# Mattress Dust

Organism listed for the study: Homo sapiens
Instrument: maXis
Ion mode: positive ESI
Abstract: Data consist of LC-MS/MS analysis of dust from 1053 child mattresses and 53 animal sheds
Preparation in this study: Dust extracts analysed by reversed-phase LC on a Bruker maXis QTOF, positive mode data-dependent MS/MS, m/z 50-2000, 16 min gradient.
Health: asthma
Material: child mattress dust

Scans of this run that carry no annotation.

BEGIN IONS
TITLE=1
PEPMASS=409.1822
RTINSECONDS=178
305.1625 49
349.1817 161
350.1787 79
407.1868 536
409.1830 999
END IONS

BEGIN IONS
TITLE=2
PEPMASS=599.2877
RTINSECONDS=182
437.2302 125
438.2404 36
599.2889 999
END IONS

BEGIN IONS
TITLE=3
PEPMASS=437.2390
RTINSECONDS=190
437.2387 999
END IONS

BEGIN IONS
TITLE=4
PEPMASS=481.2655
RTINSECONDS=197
481.2648 999
END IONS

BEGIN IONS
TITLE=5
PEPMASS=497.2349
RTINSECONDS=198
497.2354 999
END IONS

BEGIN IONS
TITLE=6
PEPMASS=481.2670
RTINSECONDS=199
481.2658 999
END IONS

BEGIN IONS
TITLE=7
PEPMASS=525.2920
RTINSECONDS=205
525.2146 6
525.2917 999
END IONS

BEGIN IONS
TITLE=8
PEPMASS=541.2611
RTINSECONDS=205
541.2618 999
END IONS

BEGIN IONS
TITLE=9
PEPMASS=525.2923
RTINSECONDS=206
525.2170 5
525.2924 999
END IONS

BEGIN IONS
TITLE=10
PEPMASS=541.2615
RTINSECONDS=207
481.2621 61
539.2660 157
541.2611 999
END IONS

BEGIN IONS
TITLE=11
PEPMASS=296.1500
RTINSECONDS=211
100.9893 664
189.0425 652
211.0454 440
233.0683 999
234.0690 565
272.1314 350
294.1410 633
END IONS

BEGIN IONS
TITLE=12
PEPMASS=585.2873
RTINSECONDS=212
583.2952 15
585.2876 999
END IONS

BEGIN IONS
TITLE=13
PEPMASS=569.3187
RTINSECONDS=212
569.3197 999
END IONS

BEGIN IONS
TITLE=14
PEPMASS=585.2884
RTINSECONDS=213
583.2949 35
585.2892 999
END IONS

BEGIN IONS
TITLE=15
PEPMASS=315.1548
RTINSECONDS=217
145.0169 297
161.0627 309
174.0715 181
183.0760 154
189.0428 435
196.0845 211
207.0530 266
227.1027 107
233.0681 732
251.0785 230
271.1277 162
277.0955 337
293.1423 513
315.1560 999
END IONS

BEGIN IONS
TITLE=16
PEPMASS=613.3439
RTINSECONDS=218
613.3438 999
END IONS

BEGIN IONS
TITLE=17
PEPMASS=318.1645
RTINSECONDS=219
111.0400 421
145.0151 503
164.0302 433
189.0403 835
207.0567 878
233.0675 999
234.0716 394
252.0865 406
277.0945 449
294.1425 605
315.6578 761
316.1612 878
END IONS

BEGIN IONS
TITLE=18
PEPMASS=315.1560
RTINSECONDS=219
145.0162 715
161.0647 299
163.0284 303
183.0768 278
189.0424 999
196.0855 461
207.0531 364
233.0690 877
240.1107 259
251.0781 439
271.1275 229
277.0949 646
293.1431 564
315.1559 997
END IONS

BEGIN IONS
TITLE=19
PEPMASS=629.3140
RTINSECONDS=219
627.3128 52
629.3128 999
END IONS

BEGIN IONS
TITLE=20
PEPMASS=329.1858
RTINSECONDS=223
131.0601 256
133.0849 999
144.0734 308
166.0808 181
173.0762 155
177.1108 272
243.1173 164
END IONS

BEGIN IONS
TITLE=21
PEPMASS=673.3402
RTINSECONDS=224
673.3406 999
END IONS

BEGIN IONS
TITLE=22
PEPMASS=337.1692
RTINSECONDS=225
145.0164 238
161.0629 159
174.0704 251
189.0430 304
196.0847 310
205.0911 133
207.0525 238
218.0981 217
233.0679 684
251.0773 153
277.0943 330
293.1394 239
315.1562 433
337.1687 999
END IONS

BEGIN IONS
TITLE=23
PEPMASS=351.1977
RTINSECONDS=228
131.0661 138
133.0852 667
144.0724 242
177.1107 999
188.0927 142
199.0949 102
217.0970 141
221.1368 237
261.1288 176
262.1159 141
305.1497 142
331.1715 185
332.1749 165
349.1809 153
END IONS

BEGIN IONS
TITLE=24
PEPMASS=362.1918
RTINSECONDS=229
111.0414 46
133.0862 142
145.0165 49
177.1130 74
189.0391 67
207.0539 60
218.1001 39
251.0793 64
277.0983 41
321.1251 36
337.6692 67
359.1811 38
359.6851 100
362.1894 999
END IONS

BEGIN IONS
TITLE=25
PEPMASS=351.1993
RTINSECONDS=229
131.0659 208
133.0849 761
134.0920 183
144.0708 432
166.0826 254
177.1115 999
199.0877 134
217.0988 138
221.1392 193
259.1212 191
287.1482 176
303.1397 232
331.1778 292
349.1849 215
END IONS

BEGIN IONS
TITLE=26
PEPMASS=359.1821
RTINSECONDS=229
145.0161 253
161.0642 206
163.0282 142
174.0717 115
183.0794 112
189.0435 283
207.0524 166
233.0687 557
240.1095 117
251.0783 251
277.0946 296
321.1208 147
337.1685 232
359.1819 999
END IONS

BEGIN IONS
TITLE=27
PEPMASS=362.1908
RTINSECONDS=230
133.0862 45
144.0747 59
233.0728 71
256.1854 53
277.0972 57
287.1466 46
337.6661 76
359.6824 160
360.1825 51
362.1907 999
END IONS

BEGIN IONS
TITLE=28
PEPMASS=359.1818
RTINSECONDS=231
133.0864 158
161.0652 149
189.0418 433
196.0843 184
202.1068 253
205.0898 145
207.0532 190
216.1185 202
233.0687 196
251.0771 206
256.1902 295
277.0956 337
337.6696 137
359.1805 999
END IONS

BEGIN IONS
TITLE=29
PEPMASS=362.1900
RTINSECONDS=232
189.0476 85
359.6817 83
360.1749 79
362.1891 999
END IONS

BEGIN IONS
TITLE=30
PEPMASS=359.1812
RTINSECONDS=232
123.1152 245
145.0171 265
189.0411 476
202.1080 524
207.0506 222
215.0614 196
216.1216 482
233.0665 408
240.1105 293
251.0793 251
277.0980 195
321.1229 335
337.1664 237
359.1814 999
END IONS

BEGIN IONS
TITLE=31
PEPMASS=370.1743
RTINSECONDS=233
102.0682 237
131.0657 170
133.0845 999
144.0748 334
166.0900 200
177.1100 639
217.1010 176
221.1387 143
261.1178 198
331.1662 183
END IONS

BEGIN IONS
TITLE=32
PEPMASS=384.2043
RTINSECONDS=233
111.0401 17
133.0851 44
144.0749 27
145.0162 22
177.1092 28
189.0430 20
196.0834 17
233.0683 34
277.0962 27
337.6663 16
359.6827 16
381.6984 43
382.1960 33
384.2022 999
END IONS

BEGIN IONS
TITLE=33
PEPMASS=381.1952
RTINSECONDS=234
133.0860 154
163.0255 70
177.1114 89
189.0414 150
196.0840 101
207.0529 101
218.0966 131
233.0700 280
240.1107 89
251.0796 169
277.0916 150
321.1220 73
359.1820 267
381.1947 999
END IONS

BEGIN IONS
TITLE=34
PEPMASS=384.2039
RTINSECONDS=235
133.0865 53
144.0750 33
189.0436 35
209.0479 41
227.0615 65
245.0648 34
249.0624 34
263.0796 30
277.1027 29
360.1875 46
381.6921 33
382.1993 49
384.2031 999
END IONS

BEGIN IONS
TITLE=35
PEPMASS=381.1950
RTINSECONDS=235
133.0842 179
161.0623 180
189.0429 218
196.0883 158
218.0957 152
227.0577 201
227.1054 167
233.0686 171
251.0796 170
262.1281 240
277.0957 213
321.1151 157
359.6786 175
381.1910 999
END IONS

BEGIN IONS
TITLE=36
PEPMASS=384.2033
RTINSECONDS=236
245.0694 53
381.2037 56
382.2006 61
384.2045 999
END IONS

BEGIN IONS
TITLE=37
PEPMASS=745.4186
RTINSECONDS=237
745.4190 999
END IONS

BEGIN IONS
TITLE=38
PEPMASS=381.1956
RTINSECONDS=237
177.1115 250
183.0746 186
189.0405 229
196.0829 263
207.0516 166
218.0957 265
233.0682 559
245.0725 192
251.0813 172
271.1224 195
277.0945 228
321.1251 171
365.1485 182
381.1948 999
END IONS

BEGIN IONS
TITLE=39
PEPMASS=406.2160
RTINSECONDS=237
133.0855 18
144.0754 7
177.1119 11
189.0408 14
196.0836 8
218.0968 7
233.0677 13
249.1138 7
277.0955 8
381.6946 8
403.2075 11
403.7091 38
404.2128 10
406.2166 999
END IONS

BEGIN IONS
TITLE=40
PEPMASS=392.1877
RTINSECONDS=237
131.0684 170
133.0860 999
139.0340 162
144.0735 280
155.0975 184
166.0845 288
177.1125 374
217.0995 175
305.1503 175
376.1927 203
END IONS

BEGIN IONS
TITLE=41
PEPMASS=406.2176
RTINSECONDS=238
133.0869 28
144.0758 10
145.0170 10
177.1121 15
185.0787 11
189.0403 10
199.0977 11
233.0670 15
277.0966 12
403.2025 13
403.7089 26
404.2058 13
404.7068 11
406.2160 999
END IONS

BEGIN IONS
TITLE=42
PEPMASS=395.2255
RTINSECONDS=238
89.0598 122
133.0860 853
134.0888 153
144.0753 398
177.1117 999
199.0933 124
217.0997 120
221.1393 276
287.1398 112
303.1427 105
305.1569 201
331.1643 139
391.1916 193
393.2031 189
END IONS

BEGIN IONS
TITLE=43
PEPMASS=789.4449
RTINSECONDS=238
768.4796 9
789.4448 999
END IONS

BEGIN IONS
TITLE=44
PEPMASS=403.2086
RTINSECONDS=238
133.0844 183
152.0599 85
177.1111 156
189.0411 186
196.0869 98
227.1046 87
233.0673 339
240.1101 153
251.0807 105
262.1223 100
277.0958 178
321.1203 105
381.1952 191
403.2079 999
END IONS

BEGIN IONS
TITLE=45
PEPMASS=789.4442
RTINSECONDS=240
133.0889 32
789.4440 999
END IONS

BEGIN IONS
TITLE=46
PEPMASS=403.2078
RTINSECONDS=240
133.0872 247
144.0748 226
145.0130 234
152.0553 264
177.1114 166
190.0453 198
196.0837 170
227.1073 167
233.0672 312
240.1053 357
365.1501 150
381.1885 270
381.6941 143
403.2084 999
END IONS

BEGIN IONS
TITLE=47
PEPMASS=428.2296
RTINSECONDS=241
133.0856 18
144.0756 8
161.0636 9
174.0690 10
177.1113 23
233.0658 19
262.1275 10
277.0966 14
287.1470 12
404.2074 9
425.2220 19
425.7231 36
426.2245 26
428.2296 999
END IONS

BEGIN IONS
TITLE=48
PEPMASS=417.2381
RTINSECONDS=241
122.0584 92
133.0856 999
144.0763 383
177.1117 712
178.1134 143
199.0922 137
221.1346 277
243.1198 144
261.1233 88
305.1578 143
331.1696 149
375.2047 99
END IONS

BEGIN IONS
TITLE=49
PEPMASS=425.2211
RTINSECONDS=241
133.0852 213
144.0766 69
177.1105 99
189.0411 96
218.0983 78
233.0680 215
240.1095 106
251.0791 115
262.1225 67
277.0952 169
303.1137 61
321.1235 63
403.2099 125
425.2195 999
END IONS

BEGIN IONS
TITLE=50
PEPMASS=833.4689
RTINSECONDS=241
833.4708 999
833.6271 19
END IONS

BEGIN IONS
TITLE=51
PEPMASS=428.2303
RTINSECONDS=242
133.0868 32
163.0247 20
177.1093 43
207.0523 20
233.0661 13
243.1223 13
284.1396 19
305.1584 15
359.6794 12
425.2201 28
425.7246 25
426.2261 13
426.7215 12
428.2296 999
END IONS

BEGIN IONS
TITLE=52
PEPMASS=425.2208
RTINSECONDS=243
133.0870 290
144.0764 146
166.0870 185
174.0699 144
177.1126 235
196.0853 128
218.0987 130
233.0669 278
240.1098 277
262.1227 122
277.0941 247
285.1787 106
403.2038 240
425.2183 999
END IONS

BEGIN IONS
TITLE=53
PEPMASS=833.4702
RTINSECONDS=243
833.4677 999
END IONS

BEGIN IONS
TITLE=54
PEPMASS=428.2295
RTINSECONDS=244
133.0841 51
144.0776 98
218.0985 73
233.0678 83
425.7263 98
428.2287 999
END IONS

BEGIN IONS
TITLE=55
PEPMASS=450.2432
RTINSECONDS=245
133.0848 21
144.0768 21
177.1109 14
189.0440 14
251.0739 11
277.0912 16
278.0966 12
321.1197 20
425.2215 13
425.7178 15
447.2348 27
447.7348 43
448.2392 23
450.2436 999
END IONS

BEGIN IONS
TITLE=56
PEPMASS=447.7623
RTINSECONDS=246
102.0677 251
133.0860 999
144.0760 854
145.0159 286
177.1117 757
207.0528 244
218.0957 252
233.0665 658
240.1104 309
271.1268 240
277.0948 598
305.1541 261
321.1203 314
425.7184 302
END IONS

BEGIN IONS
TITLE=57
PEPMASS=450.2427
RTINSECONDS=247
133.0859 40
144.0772 35
262.1270 39
277.0883 33
447.2313 57
447.7366 40
448.2406 47
448.7425 34
450.2424 999
END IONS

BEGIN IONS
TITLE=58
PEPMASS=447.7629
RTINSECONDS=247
133.0841 999
189.0409 644
221.1370 883
240.1110 655
277.0967 655
END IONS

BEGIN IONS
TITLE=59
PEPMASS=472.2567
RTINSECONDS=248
120.0488 9
133.0859 16
144.0779 8
166.0893 11
177.1086 22
189.0418 10
196.0862 11
218.0990 18
243.1215 9
251.0770 12
469.2469 44
469.7513 54
470.2479 25
472.2558 999
END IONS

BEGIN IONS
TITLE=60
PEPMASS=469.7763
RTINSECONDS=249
133.0860 949
144.0755 982
166.0894 293
174.0689 293
177.1108 944
189.0413 351
196.0847 396
233.0676 355
240.1052 480
262.1247 461
277.0998 581
306.1465 286
447.2324 999
453.1895 399
END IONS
